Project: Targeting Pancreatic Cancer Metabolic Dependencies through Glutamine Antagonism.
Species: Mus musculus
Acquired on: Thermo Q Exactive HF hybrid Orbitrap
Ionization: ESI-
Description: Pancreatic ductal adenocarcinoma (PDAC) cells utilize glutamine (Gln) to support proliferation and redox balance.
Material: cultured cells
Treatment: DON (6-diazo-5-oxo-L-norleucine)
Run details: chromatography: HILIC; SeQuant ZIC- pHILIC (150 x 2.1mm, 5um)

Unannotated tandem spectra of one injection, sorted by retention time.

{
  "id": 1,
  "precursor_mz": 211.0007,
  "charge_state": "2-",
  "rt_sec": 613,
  "masses": [62.9629, 78.0535, 78.0644, 78.0746, 78.0828, 78.0883, 78.0961, 78.9580, 96.9682, 109.8447, 120.9687, 121.9624, 121.9730, 121.9935, 122.0088, 122.0192, 122.0342, 211.0010],
  "heights": [5, 3, 10, 11, 5, 8, 3, 32, 6, 4, 6, 4, 11, 17, 6, 4, 3, 100]
}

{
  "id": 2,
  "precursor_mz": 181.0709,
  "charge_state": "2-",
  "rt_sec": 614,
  "masses": [59.0127, 71.0127, 73.0286, 78.0644, 78.0752, 78.0804, 78.0882, 78.0922, 89.0230, 101.0230, 121.9453, 121.9746, 121.9941, 122.0036, 122.0192, 127.8519, 163.0600, 181.0711],
  "heights": [41, 45, 14, 35, 48, 27, 31, 12, 16, 30, 12, 33, 62, 23, 24, 13, 12, 100]
}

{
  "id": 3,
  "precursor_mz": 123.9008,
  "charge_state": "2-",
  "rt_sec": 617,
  "masses": [78.0510, 78.0558, 78.0629, 78.0756, 78.0870, 78.0965, 78.1009, 95.2600, 96.0163, 109.9089, 121.9482, 121.9714, 121.9870, 121.9977, 122.0174, 122.0361, 123.9010, 128.1992],
  "heights": [7, 11, 22, 25, 29, 10, 6, 6, 6, 9, 8, 27, 11, 26, 28, 8, 100, 6]
}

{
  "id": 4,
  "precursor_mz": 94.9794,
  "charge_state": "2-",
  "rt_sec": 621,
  "masses": [76.9690, 78.0646, 78.0764, 78.0852, 94.9796],
  "heights": [100, 3, 2, 3, 61]
}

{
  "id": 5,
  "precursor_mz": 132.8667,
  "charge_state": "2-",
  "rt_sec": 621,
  "masses": [78.0534, 78.0627, 78.0677, 78.0726, 78.0777, 78.0809, 78.0841, 78.0898, 93.7920, 109.7188, 109.7263, 121.9472, 121.9649, 121.9753, 121.9932, 122.0017, 122.0177, 132.8669],
  "heights": [5, 15, 6, 5, 13, 6, 11, 6, 5, 7, 5, 5, 5, 9, 27, 6, 16, 100]
}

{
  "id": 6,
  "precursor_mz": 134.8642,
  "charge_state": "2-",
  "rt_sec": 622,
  "masses": [75.0077, 78.0480, 78.0568, 78.0625, 78.0714, 78.0789, 78.0837, 78.0906, 78.0953, 109.6741, 109.6818, 121.9418, 121.9594, 121.9703, 121.9886, 122.0120, 122.0341, 134.8644],
  "heights": [11, 6, 6, 18, 11, 7, 20, 6, 10, 5, 7, 5, 6, 16, 22, 20, 7, 100]
}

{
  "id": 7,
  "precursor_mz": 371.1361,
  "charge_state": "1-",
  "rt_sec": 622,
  "masses": [78.0523, 78.0586, 78.0641, 78.0756, 78.0794, 78.0853, 78.0939, 121.9492, 121.9612, 121.9719, 121.9842, 121.9944, 122.0019, 122.0131, 207.0681, 221.1114, 354.7807, 371.1368],
  "heights": [3, 4, 8, 4, 8, 8, 4, 4, 4, 7, 5, 5, 9, 8, 3, 3, 3, 100]
}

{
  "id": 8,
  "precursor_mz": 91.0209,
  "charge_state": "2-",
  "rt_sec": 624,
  "masses": [57.3843, 59.9662, 74.9897, 75.9610, 78.0522, 78.0626, 78.0677, 78.0740, 78.0791, 78.0830, 78.0883, 78.0962, 78.1111, 78.2164, 91.0207, 93.0003, 109.8747, 109.8829],
  "heights": [2, 15, 67, 6, 3, 12, 5, 10, 8, 6, 8, 5, 3, 3, 8, 100, 4, 3]
}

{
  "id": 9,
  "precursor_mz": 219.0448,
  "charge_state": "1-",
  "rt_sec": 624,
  "masses": [78.0522, 78.0615, 78.0669, 78.0717, 78.0759, 78.0829, 78.0881, 78.0946, 78.0995, 121.9288, 121.9486, 121.9662, 121.9769, 121.9857, 121.9952, 122.0078, 122.0186, 181.0714],
  "heights": [40, 28, 50, 17, 73, 29, 70, 21, 20, 14, 23, 45, 33, 25, 100, 29, 68, 46]
}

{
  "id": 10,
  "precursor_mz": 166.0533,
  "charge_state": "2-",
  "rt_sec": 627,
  "masses": [78.0405, 78.0650, 78.0742, 78.0795, 78.0859, 78.0917, 78.0979, 79.9563, 109.9223, 121.9673, 121.9788, 121.9965, 122.0058, 122.0096, 122.0201, 128.2148, 166.0537, 181.7330],
  "heights": [3, 9, 5, 6, 8, 4, 3, 54, 3, 7, 5, 13, 3, 3, 8, 3, 100, 3]
}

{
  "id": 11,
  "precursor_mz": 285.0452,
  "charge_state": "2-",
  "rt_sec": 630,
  "masses": [76.9687, 78.0630, 78.0726, 78.0847, 94.9794, 118.9795, 120.9757, 121.9474, 121.9652, 121.9834, 121.9944, 122.0179, 205.0164, 212.5583, 223.0276, 249.0244, 267.0350, 285.0462],
  "heights": [8, 14, 9, 13, 7, 5, 5, 5, 11, 6, 17, 9, 9, 6, 16, 100, 47, 21]
}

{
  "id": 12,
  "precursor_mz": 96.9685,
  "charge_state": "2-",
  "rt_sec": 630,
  "masses": [50.0025, 54.2247, 78.0423, 78.0516, 78.0638, 78.0725, 78.0789, 78.0840, 78.0896, 78.0995, 78.9580, 78.9656, 82.6456, 87.4611, 93.7931, 96.9684, 109.7144, 109.7222],
  "heights": [4, 4, 4, 6, 20, 12, 13, 12, 12, 4, 100, 14, 4, 4, 4, 13, 8, 7]
}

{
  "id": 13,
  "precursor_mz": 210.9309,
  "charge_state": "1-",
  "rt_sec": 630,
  "masses": [78.0503, 78.0608, 78.0659, 78.0714, 78.0762, 78.0808, 78.0844, 78.0894, 78.0969, 78.1017, 121.9495, 121.9703, 121.9892, 121.9992, 122.0150, 122.0242, 122.0396, 150.8529],
  "heights": [23, 23, 51, 23, 50, 40, 58, 42, 27, 18, 26, 79, 100, 54, 63, 27, 18, 18]
}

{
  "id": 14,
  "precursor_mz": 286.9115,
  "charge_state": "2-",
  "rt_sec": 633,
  "masses": [78.0536, 78.0649, 78.0721, 78.0776, 78.0867, 109.5579, 121.9656, 121.9763, 121.9886, 122.0003, 122.0165, 122.0362, 127.7869, 181.1122, 212.5269, 214.9139, 232.9248, 251.0226],
  "heights": [5, 15, 5, 10, 13, 5, 5, 10, 9, 11, 14, 4, 4, 4, 4, 32, 100, 7]
}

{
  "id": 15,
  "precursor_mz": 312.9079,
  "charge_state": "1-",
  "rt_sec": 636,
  "masses": [78.0509, 78.0554, 78.0607, 78.0663, 78.0770, 78.0845, 78.0900, 78.0980, 121.9451, 121.9652, 121.9759, 121.9967, 122.0114, 212.1067, 212.1302, 214.9142, 258.9212, 276.9315],
  "heights": [9, 11, 11, 23, 28, 17, 12, 13, 10, 12, 22, 34, 26, 10, 12, 17, 71, 100]
}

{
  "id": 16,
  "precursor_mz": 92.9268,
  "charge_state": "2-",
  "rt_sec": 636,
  "masses": [65.8588, 70.5531, 73.8673, 74.9899, 77.2012, 78.0523, 78.0653, 78.0739, 78.0793, 78.0851, 78.0906, 78.0969, 78.1012, 89.7996, 92.9269, 94.9972, 109.8904, 109.8983],
  "heights": [8, 8, 11, 11, 9, 18, 51, 31, 22, 35, 19, 19, 18, 10, 100, 12, 19, 16]
}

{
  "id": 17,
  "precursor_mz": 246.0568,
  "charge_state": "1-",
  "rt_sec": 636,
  "masses": [78.0515, 78.0573, 78.0662, 78.0763, 78.0877, 78.0931, 78.0996, 79.9563, 121.9430, 121.9516, 121.9715, 121.9901, 122.0143, 122.0246, 122.0368, 166.0536, 196.0646, 246.0591],
  "heights": [10, 10, 24, 28, 29, 9, 9, 29, 8, 9, 28, 26, 27, 9, 9, 62, 100, 9]
}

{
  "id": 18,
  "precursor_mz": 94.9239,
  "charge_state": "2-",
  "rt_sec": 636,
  "masses": [76.9690, 78.0524, 78.0617, 78.0668, 78.0714, 78.0769, 78.0811, 78.0837, 94.9240, 109.6752],
  "heights": [100, 2, 4, 2, 3, 2, 3, 4, 7, 2]
}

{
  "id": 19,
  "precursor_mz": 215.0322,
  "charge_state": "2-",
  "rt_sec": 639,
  "masses": [78.0515, 78.0566, 78.0629, 78.0678, 78.0747, 78.0836, 78.0890, 78.0931, 78.0980, 110.1218, 110.1301, 121.9650, 121.9761, 121.9885, 122.0058, 122.0178, 122.0340, 128.4518],
  "heights": [44, 29, 96, 28, 76, 81, 34, 40, 36, 28, 28, 67, 30, 100, 71, 48, 32, 30]
}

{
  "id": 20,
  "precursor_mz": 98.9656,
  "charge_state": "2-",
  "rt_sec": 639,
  "masses": [60.0925, 61.0942, 65.3852, 68.8437, 75.6223, 78.0289, 78.0536, 78.0655, 78.0774, 78.0864, 78.0955, 78.1002, 93.7896, 109.8727, 109.8813, 110.0037],
  "heights": [17, 18, 18, 18, 18, 18, 37, 97, 95, 100, 32, 32, 21, 47, 23, 21]
}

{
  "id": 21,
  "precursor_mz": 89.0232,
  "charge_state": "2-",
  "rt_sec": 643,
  "masses": [56.0511, 58.7821, 67.2149, 70.7003, 73.8528, 74.6589, 78.0411, 78.0515, 78.0607, 78.0660, 78.0704, 78.0831, 78.0884, 78.0954, 89.0234, 93.7870, 99.2579, 103.4812],
  "heights": [13, 14, 14, 16, 13, 14, 16, 35, 63, 25, 27, 68, 30, 39, 100, 21, 14, 14]
}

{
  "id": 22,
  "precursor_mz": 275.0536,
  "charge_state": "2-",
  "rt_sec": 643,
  "masses": [59.0128, 71.0129, 78.0516, 78.0577, 78.0631, 78.0690, 78.0781, 78.0833, 78.0919, 89.0230, 101.0233, 110.0396, 121.9441, 121.9660, 121.9877, 122.0057, 122.0227, 149.0448],
  "heights": [30, 27, 30, 26, 54, 29, 41, 81, 33, 39, 44, 26, 36, 85, 100, 60, 24, 54]
}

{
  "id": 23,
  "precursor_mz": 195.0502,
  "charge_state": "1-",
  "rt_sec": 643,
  "masses": [75.0077, 78.0518, 78.0633, 78.0753, 78.0844, 78.0896, 78.0987, 121.9422, 121.9658, 121.9895, 121.9988, 122.0069, 122.0187, 122.0358, 127.9168, 129.0181, 177.0393, 195.0505],
  "heights": [62, 10, 30, 23, 30, 9, 7, 8, 24, 40, 10, 20, 17, 8, 8, 15, 30, 100]
}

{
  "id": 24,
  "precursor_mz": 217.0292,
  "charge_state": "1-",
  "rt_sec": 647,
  "masses": [78.0182, 78.0314, 78.0523, 78.0598, 78.0647, 78.0771, 78.0816, 78.0874, 78.0974, 106.9001, 110.0581, 110.0668, 110.1081, 121.9444, 121.9679, 121.9920, 122.0140, 181.9392],
  "heights": [15, 15, 40, 26, 72, 37, 32, 69, 27, 15, 21, 15, 15, 21, 67, 100, 68, 16]
}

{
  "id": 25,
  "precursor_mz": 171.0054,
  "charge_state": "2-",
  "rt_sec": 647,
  "masses": [78.0543, 78.0640, 78.0730, 78.0786, 78.0863, 78.0975, 78.9580, 93.7913, 96.9587, 96.9684, 109.6414, 121.9499, 121.9678, 121.9862, 121.9975, 122.0103, 122.0341, 171.0077],
  "heights": [3, 10, 6, 3, 9, 5, 100, 2, 5, 6, 4, 3, 8, 6, 8, 7, 3, 16]
}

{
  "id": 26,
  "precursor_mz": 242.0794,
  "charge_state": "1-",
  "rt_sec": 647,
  "masses": [78.0863, 78.9580, 121.9729, 121.9923, 152.9950, 168.0424, 171.0058, 242.0799],
  "heights": [2, 95, 2, 3, 19, 60, 6, 100]
}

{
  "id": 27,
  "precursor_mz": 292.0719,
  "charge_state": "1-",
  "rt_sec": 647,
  "masses": [78.0659, 78.0729, 78.0823, 78.0884, 78.9580, 121.9677, 121.9919, 122.0114, 152.9948, 168.0426, 242.0799],
  "heights": [2, 2, 2, 3, 29, 3, 4, 3, 3, 8, 100]
}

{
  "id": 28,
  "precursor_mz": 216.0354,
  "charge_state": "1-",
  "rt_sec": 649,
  "masses": [78.0502, 78.0590, 78.0651, 78.0694, 78.0746, 78.0872, 78.0937, 78.0988, 104.9328, 121.9354, 121.9470, 121.9651, 121.9755, 121.9836, 121.9952, 122.0083, 122.0190, 122.0320],
  "heights": [27, 64, 72, 27, 88, 90, 42, 43, 23, 24, 37, 100, 45, 76, 96, 87, 35, 44]
}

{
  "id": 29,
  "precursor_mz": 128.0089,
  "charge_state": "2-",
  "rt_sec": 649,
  "masses": [78.0499, 78.0586, 78.0643, 78.0740, 78.0809, 78.0862, 78.0933, 78.0975, 110.1125, 121.9427, 121.9514, 121.9601, 121.9713, 121.9895, 122.0035, 122.0136, 122.0362, 128.0090],
  "heights": [27, 37, 43, 59, 35, 68, 21, 31, 29, 27, 19, 29, 64, 100, 23, 78, 29, 34]
}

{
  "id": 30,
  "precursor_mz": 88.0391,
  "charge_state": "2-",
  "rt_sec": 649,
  "masses": [53.0894, 60.0677, 75.1195, 78.0541, 78.0633, 78.0729, 78.0784, 78.0849, 78.0908, 78.0969, 78.1013, 78.5990, 88.0394, 103.6114, 106.8412, 109.8383, 109.8834, 109.9235],
  "heights": [10, 9, 10, 14, 52, 25, 34, 26, 34, 22, 12, 9, 100, 10, 10, 9, 22, 11]
}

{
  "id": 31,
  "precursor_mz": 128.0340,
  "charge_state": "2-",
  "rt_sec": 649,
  "masses": [78.0518, 78.0607, 78.0660, 78.0755, 78.0824, 78.0873, 94.9772, 109.5635, 109.5712, 121.9370, 121.9460, 121.9637, 121.9739, 121.9916, 122.0058, 122.0136, 122.0379, 128.0342],
  "heights": [21, 31, 36, 62, 27, 56, 17, 19, 26, 18, 27, 21, 36, 91, 31, 69, 18, 100]
}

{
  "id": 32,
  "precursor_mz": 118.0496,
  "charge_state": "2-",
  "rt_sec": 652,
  "masses": [72.0080, 74.0237, 78.0644, 78.0763, 78.0852, 78.0987, 93.7912, 110.2892, 110.3033, 110.3119, 110.3214, 118.0498, 121.9475, 121.9703, 121.9931, 122.0102, 122.0384, 134.2933],
  "heights": [35, 100, 18, 18, 31, 7, 8, 6, 8, 8, 8, 16, 10, 25, 31, 25, 8, 6]
}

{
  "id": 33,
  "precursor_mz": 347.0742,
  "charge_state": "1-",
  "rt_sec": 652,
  "masses": [78.0583, 78.0638, 78.0735, 78.0855, 78.0982, 78.9578, 94.9492, 113.0236, 121.9466, 121.9652, 121.9834, 121.9957, 122.0093, 122.0201, 122.0339, 161.0442, 221.1900, 347.0751],
  "heights": [32, 78, 83, 100, 35, 49, 23, 77, 20, 71, 69, 69, 71, 35, 25, 33, 21, 98]
}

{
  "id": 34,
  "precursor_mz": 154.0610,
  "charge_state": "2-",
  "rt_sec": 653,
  "masses": [67.0289, 72.0082, 78.0612, 78.0718, 78.0858, 80.0367, 81.0447, 93.0448, 108.0554, 109.0395, 110.0713, 121.9664, 121.9888, 121.9987, 122.0158, 136.0504, 137.0347, 154.0614],
  "heights": [4, 7, 7, 6, 5, 5, 8, 47, 5, 4, 13, 7, 10, 3, 3, 6, 35, 100]
}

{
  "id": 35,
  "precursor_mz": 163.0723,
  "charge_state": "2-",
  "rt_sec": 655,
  "masses": [72.0334, 75.0117, 78.0600, 78.0729, 78.0814, 78.0873, 86.0440, 87.0522, 100.0556, 116.0503, 116.0638, 118.0792, 121.9680, 121.9917, 122.0097, 145.0490, 145.0619, 163.0727],
  "heights": [4, 6, 4, 4, 3, 3, 4, 6, 38, 3, 5, 10, 4, 5, 4, 28, 6, 100]
}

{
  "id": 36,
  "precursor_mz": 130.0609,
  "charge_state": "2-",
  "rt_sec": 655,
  "masses": [78.0418, 78.0538, 78.0647, 78.0753, 78.0839, 78.0892, 78.0922, 78.0977, 88.0394, 93.7879, 109.8529, 109.8606, 121.9460, 121.9666, 121.9772, 121.9880, 121.9993, 122.0149],
  "heights": [11, 15, 46, 45, 22, 15, 12, 14, 100, 10, 18, 11, 13, 29, 18, 43, 27, 42]
}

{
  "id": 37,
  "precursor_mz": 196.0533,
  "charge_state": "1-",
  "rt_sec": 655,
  "masses": [59.0125, 75.0078, 76.0107, 78.0531, 78.0650, 78.0759, 78.0850, 78.0902, 78.0992, 79.9561, 121.9500, 121.9721, 121.9938, 122.0125, 130.0214, 178.0429, 181.0912, 196.0535],
  "heights": [16, 71, 20, 19, 60, 56, 40, 23, 27, 53, 19, 63, 77, 46, 23, 51, 18, 100]
}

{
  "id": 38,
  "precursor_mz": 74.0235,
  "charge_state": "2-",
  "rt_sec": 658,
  "masses": [55.5459, 57.0294, 74.0237, 78.0414, 78.0479, 78.0533, 78.0605, 78.0659, 78.0728, 78.0822, 78.0879, 78.0922, 78.0974, 83.5923, 93.7897],
  "heights": [3, 3, 100, 3, 4, 5, 5, 10, 8, 15, 13, 5, 8, 4, 5]
}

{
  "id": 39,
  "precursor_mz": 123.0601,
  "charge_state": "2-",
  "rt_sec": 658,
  "masses": [67.3844, 74.2386, 75.0118, 77.0274, 78.0293, 78.0615, 78.0669, 78.0737, 78.0795, 78.0840, 78.0892, 78.0985, 95.1264, 109.7285, 109.7359, 109.7451, 123.0605, 128.0026],
  "heights": [16, 16, 37, 100, 18, 46, 28, 71, 31, 35, 70, 33, 21, 17, 18, 17, 28, 23]
}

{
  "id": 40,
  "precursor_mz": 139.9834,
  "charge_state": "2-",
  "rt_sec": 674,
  "masses": [76.0215, 78.0548, 78.0651, 78.0765, 78.0809, 78.0896, 78.0972, 93.4043, 93.7926, 95.9335, 109.8331, 109.8416, 121.9767, 121.9977, 122.0127, 122.0236, 122.0376, 139.9837],
  "heights": [8, 9, 24, 27, 8, 20, 7, 6, 5, 100, 6, 6, 16, 29, 19, 10, 7, 69]
}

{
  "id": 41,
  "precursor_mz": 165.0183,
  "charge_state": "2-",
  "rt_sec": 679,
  "masses": [78.0517, 78.0557, 78.0630, 78.0761, 78.0853, 78.0905, 78.0948, 78.0999, 93.7922, 110.0231, 110.0315, 121.0285, 121.9676, 121.9937, 122.0110, 122.0215, 165.0193, 181.8786],
  "heights": [4, 3, 15, 15, 13, 6, 5, 4, 3, 5, 6, 100, 12, 22, 11, 7, 8, 4]
}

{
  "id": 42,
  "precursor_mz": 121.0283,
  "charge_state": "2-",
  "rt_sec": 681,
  "masses": [78.0437, 78.0547, 78.0615, 78.0652, 78.0701, 78.0758, 78.0801, 78.0854, 78.0886, 78.0931, 78.1008, 78.1056, 98.7234, 109.9112, 109.9266, 121.0283, 128.2099, 128.2369],
  "heights": [37, 39, 46, 59, 76, 61, 100, 64, 97, 58, 54, 29, 29, 34, 33, 93, 40, 36]
}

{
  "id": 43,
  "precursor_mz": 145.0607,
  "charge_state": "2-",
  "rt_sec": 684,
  "masses": [78.0595, 78.0639, 78.0730, 78.0788, 78.0851, 78.0900, 78.0927, 84.0441, 109.6339, 121.9717, 121.9883, 121.9997, 122.0114, 122.0222, 127.0500, 127.8699, 128.0346, 145.0605],
  "heights": [27, 97, 53, 81, 36, 29, 37, 36, 30, 90, 81, 100, 52, 31, 66, 38, 30, 39]
}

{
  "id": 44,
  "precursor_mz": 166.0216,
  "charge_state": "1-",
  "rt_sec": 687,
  "masses": [78.0518, 78.0610, 78.0666, 78.0716, 78.0766, 78.0839, 78.0893, 78.0959, 79.9563, 109.8446, 109.8611, 121.0281, 121.9708, 121.9913, 122.0017, 122.0155, 122.0320, 166.0214],
  "heights": [7, 8, 11, 5, 14, 6, 11, 6, 100, 4, 4, 10, 17, 24, 5, 17, 60, 11]
}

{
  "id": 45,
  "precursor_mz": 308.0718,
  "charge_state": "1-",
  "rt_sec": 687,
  "masses": [74.0238, 78.0518, 78.0631, 78.0750, 78.0847, 78.0988, 121.9694, 121.9917, 122.0099, 128.0343, 143.0452, 162.0028, 179.0461, 210.0883, 212.1991, 254.0788, 272.0907, 308.0746],
  "heights": [21, 21, 46, 42, 39, 18, 49, 69, 32, 87, 100, 34, 23, 31, 35, 35, 54, 99]
}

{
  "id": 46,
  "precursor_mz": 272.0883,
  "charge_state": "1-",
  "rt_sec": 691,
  "masses": [74.0235, 78.0629, 78.0736, 78.0792, 78.0871, 86.0234, 99.0549, 121.9660, 121.9874, 121.9979, 122.0132, 128.0343, 143.0454, 146.0449, 179.0455, 210.0884, 254.0782, 272.0881],
  "heights": [9, 12, 11, 7, 14, 7, 10, 9, 8, 10, 12, 47, 100, 6, 14, 16, 10, 15]
}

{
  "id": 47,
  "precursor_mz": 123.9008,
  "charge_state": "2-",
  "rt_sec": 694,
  "masses": [78.0660, 78.0768, 79.9563, 106.9798, 121.9773, 121.9994, 122.0152, 123.9011],
  "heights": [3, 4, 100, 2, 2, 4, 3, 15]
}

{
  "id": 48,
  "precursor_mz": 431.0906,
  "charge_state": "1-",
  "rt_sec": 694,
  "masses": [78.0630, 78.0771, 78.0812, 78.0888, 79.9562, 121.9701, 121.9860, 121.9969, 122.0052, 122.0068, 122.0196, 124.0064, 128.0346, 143.0456, 160.0067, 254.0787, 272.0884, 306.0768],
  "heights": [13, 9, 8, 9, 35, 16, 8, 13, 8, 8, 9, 57, 6, 15, 6, 6, 11, 100]
}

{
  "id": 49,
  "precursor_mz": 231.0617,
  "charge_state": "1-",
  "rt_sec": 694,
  "masses": [71.0126, 73.0395, 78.0650, 78.0753, 78.0875, 78.0996, 88.0394, 115.0024, 115.0504, 116.0345, 121.9639, 121.9742, 121.9924, 122.0075, 122.0180, 132.0291, 187.0717, 231.0625],
  "heights": [18, 27, 34, 32, 36, 14, 34, 26, 100, 42, 14, 27, 46, 13, 29, 19, 17, 40]
}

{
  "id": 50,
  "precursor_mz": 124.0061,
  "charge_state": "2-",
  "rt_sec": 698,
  "masses": [78.0877, 79.9563, 106.9796, 121.9740, 121.9963, 122.0136, 124.0064],
  "heights": [3, 100, 2, 3, 3, 3, 84]
}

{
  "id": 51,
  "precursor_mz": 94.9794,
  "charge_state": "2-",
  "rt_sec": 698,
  "masses": [76.9690, 78.0669, 78.0792, 78.0888, 94.9796],
  "heights": [100, 3, 3, 4, 66]
}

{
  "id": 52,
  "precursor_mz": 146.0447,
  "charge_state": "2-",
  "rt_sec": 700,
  "masses": [78.0516, 78.0651, 78.0730, 78.0841, 78.0897, 78.1001, 102.0550, 110.1141, 110.1485, 121.9457, 121.9620, 121.9729, 121.9880, 121.9988, 122.0095, 122.0206, 128.0343, 146.0449],
  "heights": [8, 18, 14, 14, 14, 8, 100, 5, 10, 9, 8, 17, 19, 7, 16, 14, 44, 17]
}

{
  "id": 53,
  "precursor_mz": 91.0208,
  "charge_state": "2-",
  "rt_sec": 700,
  "masses": [59.9661, 74.9898, 75.9612, 78.0546, 78.0591, 78.0630, 78.0684, 78.0725, 78.0769, 78.0833, 78.0880, 78.0941, 78.1047, 91.0211, 93.0003, 93.7926, 109.7105, 109.7195],
  "heights": [12, 70, 7, 5, 4, 5, 3, 4, 13, 12, 4, 6, 3, 10, 100, 4, 3, 3]
}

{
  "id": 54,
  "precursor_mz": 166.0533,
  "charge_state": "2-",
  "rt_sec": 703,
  "masses": [78.0531, 78.0634, 78.0686, 78.0740, 78.0789, 78.0877, 78.1008, 79.9563, 110.0083, 121.9485, 121.9689, 121.9896, 122.0003, 122.0166, 122.0319, 122.0415, 128.3230, 166.0537],
  "heights": [9, 17, 5, 11, 7, 20, 7, 61, 4, 7, 18, 19, 5, 19, 5, 6, 5, 100]
}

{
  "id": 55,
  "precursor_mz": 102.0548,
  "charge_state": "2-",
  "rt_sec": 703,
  "masses": [69.1779, 78.0533, 78.0633, 78.0728, 78.0809, 78.0827, 78.0854, 78.0901, 78.0926, 78.0975, 89.1672, 93.7958, 95.0800, 102.0551, 104.7865, 109.6952, 109.7348, 109.8268],
  "heights": [17, 36, 81, 58, 31, 22, 98, 20, 24, 40, 18, 17, 20, 100, 17, 33, 16, 17]
}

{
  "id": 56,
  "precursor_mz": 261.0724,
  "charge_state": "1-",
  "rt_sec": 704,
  "masses": [73.0396, 78.0645, 78.0794, 78.0913, 88.0391, 115.0024, 115.0502, 121.9727, 121.9892, 122.0004, 122.0122, 122.0237, 132.0294, 145.0612, 146.0451, 187.0718, 213.0225, 261.0731],
  "heights": [31, 44, 32, 31, 23, 62, 84, 44, 26, 42, 24, 30, 22, 44, 62, 59, 24, 100]
}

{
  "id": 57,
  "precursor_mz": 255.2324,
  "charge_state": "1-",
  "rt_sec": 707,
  "masses": [78.0530, 78.0632, 78.0744, 78.0800, 78.0880, 78.0973, 78.1019, 109.9283, 109.9365, 121.9536, 121.9756, 121.9862, 121.9973, 122.0135, 122.0400, 213.1451, 213.1666, 255.2331],
  "heights": [3, 7, 7, 5, 10, 2, 3, 2, 3, 3, 8, 3, 14, 9, 3, 4, 4, 100]
}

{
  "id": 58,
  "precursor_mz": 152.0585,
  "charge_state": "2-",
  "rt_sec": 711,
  "masses": [78.0663, 78.0721, 78.0808, 78.0868, 78.0923, 78.0967, 107.0453, 107.0655, 121.9746, 121.9849, 122.0026, 122.0147, 122.0248, 134.0482, 152.0589],
  "heights": [4, 3, 3, 2, 2, 2, 2, 100, 4, 3, 4, 3, 2, 53, 40]
}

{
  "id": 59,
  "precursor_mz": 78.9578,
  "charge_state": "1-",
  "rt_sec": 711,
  "masses": [78.0572, 78.0645, 78.0774, 78.0869, 78.0966, 78.1017, 78.9177, 78.9580],
  "heights": [1, 4, 5, 4, 1, 2, 1, 100]
}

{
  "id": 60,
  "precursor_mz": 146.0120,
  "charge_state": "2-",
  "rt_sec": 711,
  "masses": [78.0658, 78.0789, 78.0888, 102.0550, 121.9688, 121.9945, 122.0152, 128.0344],
  "heights": [3, 4, 4, 100, 2, 5, 2, 46]
}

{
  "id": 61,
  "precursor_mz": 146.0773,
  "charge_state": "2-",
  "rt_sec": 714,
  "masses": [78.0661, 78.0775, 78.0866, 102.0550, 110.2744, 121.9671, 121.9784, 121.9906, 122.0013, 122.0090, 122.0201, 128.0343],
  "heights": [5, 5, 4, 100, 2, 2, 4, 4, 3, 3, 5, 45]
}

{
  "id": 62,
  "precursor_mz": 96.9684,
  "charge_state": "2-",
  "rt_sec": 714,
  "masses": [56.8927, 78.0373, 78.0503, 78.0548, 78.0616, 78.0664, 78.0738, 78.0785, 78.0882, 78.0973, 78.1018, 78.9580, 78.9657, 86.0450, 94.8287, 96.9686, 110.0377, 110.0458],
  "heights": [2, 3, 5, 4, 7, 15, 4, 13, 15, 5, 6, 100, 14, 3, 3, 10, 6, 5]
}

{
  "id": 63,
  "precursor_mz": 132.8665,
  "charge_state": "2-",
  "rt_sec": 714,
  "masses": [54.7219, 78.0566, 78.0635, 78.0690, 78.0751, 78.0808, 78.0895, 78.0990, 78.1033, 109.8532, 109.8611, 121.9687, 121.9792, 121.9912, 122.0027, 122.0196, 128.1303, 132.8668],
  "heights": [6, 7, 8, 21, 18, 20, 27, 7, 7, 14, 7, 13, 18, 24, 25, 28, 11, 100]
}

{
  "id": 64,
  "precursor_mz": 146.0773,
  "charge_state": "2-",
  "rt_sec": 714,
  "masses": [102.0339, 102.0550, 128.0344],
  "heights": [2, 100, 45]
}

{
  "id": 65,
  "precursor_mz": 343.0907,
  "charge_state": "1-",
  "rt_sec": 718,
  "masses": [78.0563, 78.0690, 78.0763, 78.0815, 78.0860, 78.0920, 78.9580, 96.9683, 121.9561, 121.9703, 121.9972, 122.0150, 140.0113, 152.9950, 171.0057, 214.0483, 325.0799, 343.0913],
  "heights": [4, 6, 6, 3, 6, 5, 100, 5, 3, 5, 13, 9, 3, 13, 37, 37, 9, 95]
}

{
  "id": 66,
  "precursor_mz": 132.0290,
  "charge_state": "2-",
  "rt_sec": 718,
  "masses": [71.0129, 78.0550, 78.0625, 78.0681, 78.0764, 78.0859, 78.0911, 78.0954, 78.1012, 88.0393, 110.0249, 115.0028, 121.9540, 121.9688, 121.9790, 121.9941, 122.0161, 132.0295],
  "heights": [20, 5, 11, 7, 18, 15, 6, 9, 5, 100, 8, 32, 5, 12, 7, 28, 17, 34]
}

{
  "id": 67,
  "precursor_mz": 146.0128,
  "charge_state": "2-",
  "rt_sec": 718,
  "masses": [78.0659, 78.0770, 78.0855, 102.0550, 121.9734, 121.9952, 122.0132, 128.0344],
  "heights": [4, 4, 2, 100, 4, 6, 3, 46]
}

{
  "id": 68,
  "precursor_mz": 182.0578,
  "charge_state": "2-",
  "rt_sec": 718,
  "masses": [78.0520, 78.0573, 78.0637, 78.0764, 78.0846, 78.0897, 78.0937, 78.0991, 78.9580, 95.9607, 96.9684, 121.9501, 121.9725, 121.9968, 122.0044, 122.0145, 122.0317, 182.0582],
  "heights": [3, 3, 7, 7, 6, 3, 6, 3, 100, 3, 5, 3, 8, 10, 4, 6, 3, 6]
}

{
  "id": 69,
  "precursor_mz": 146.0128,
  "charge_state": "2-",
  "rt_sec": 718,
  "masses": [102.0550, 128.0343],
  "heights": [100, 47]
}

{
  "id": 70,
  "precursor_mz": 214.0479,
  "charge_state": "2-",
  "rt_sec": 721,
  "masses": [78.0522, 78.0647, 78.0730, 78.0783, 78.0886, 78.0999, 78.1216, 78.9581, 109.9454, 121.9676, 121.9784, 121.9957, 122.0152, 122.0452, 140.0110, 152.9950, 196.2168, 214.0484],
  "heights": [4, 13, 5, 14, 16, 5, 4, 100, 3, 7, 6, 20, 13, 3, 79, 25, 3, 90]
}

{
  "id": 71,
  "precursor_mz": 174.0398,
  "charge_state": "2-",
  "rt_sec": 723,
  "masses": [58.0288, 59.0128, 78.0650, 78.0785, 78.0827, 78.0899, 78.1004, 88.0393, 112.0389, 114.0184, 115.0027, 121.9724, 121.9903, 122.0005, 122.0115, 122.0227, 130.0501, 174.0406],
  "heights": [24, 13, 24, 12, 20, 16, 9, 100, 9, 24, 17, 23, 25, 11, 20, 12, 34, 37]
}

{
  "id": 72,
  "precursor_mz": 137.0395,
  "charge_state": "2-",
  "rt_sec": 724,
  "masses": [74.0228, 75.0116, 78.0632, 78.0737, 78.0792, 78.0871, 78.0923, 78.1001, 92.0465, 109.9434, 109.9513, 119.0161, 119.0287, 121.9687, 121.9893, 122.0004, 122.0171, 137.0398],
  "heights": [17, 2, 4, 4, 4, 6, 2, 3, 100, 3, 3, 28, 4, 4, 5, 6, 6, 29]
}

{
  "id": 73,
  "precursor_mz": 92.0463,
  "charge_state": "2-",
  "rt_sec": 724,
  "masses": [75.3238, 75.9891, 78.0400, 78.0491, 78.0588, 78.0614, 78.0662, 78.0765, 78.0815, 78.0898, 78.0945, 78.0976, 78.1021, 92.0466, 93.7950, 93.9995, 109.5508, 109.5581],
  "heights": [12, 23, 15, 17, 13, 20, 58, 66, 38, 52, 21, 13, 17, 100, 20, 29, 21, 21]
}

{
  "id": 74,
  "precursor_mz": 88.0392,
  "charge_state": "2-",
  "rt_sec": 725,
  "masses": [52.5513, 52.6774, 78.0296, 78.0420, 78.0546, 78.0655, 78.0710, 78.0724, 78.0781, 78.0870, 78.0922, 78.0965, 78.1011, 88.0393, 93.7892, 104.4979],
  "heights": [6, 5, 5, 7, 10, 25, 6, 8, 28, 20, 9, 6, 11, 100, 5, 5]
}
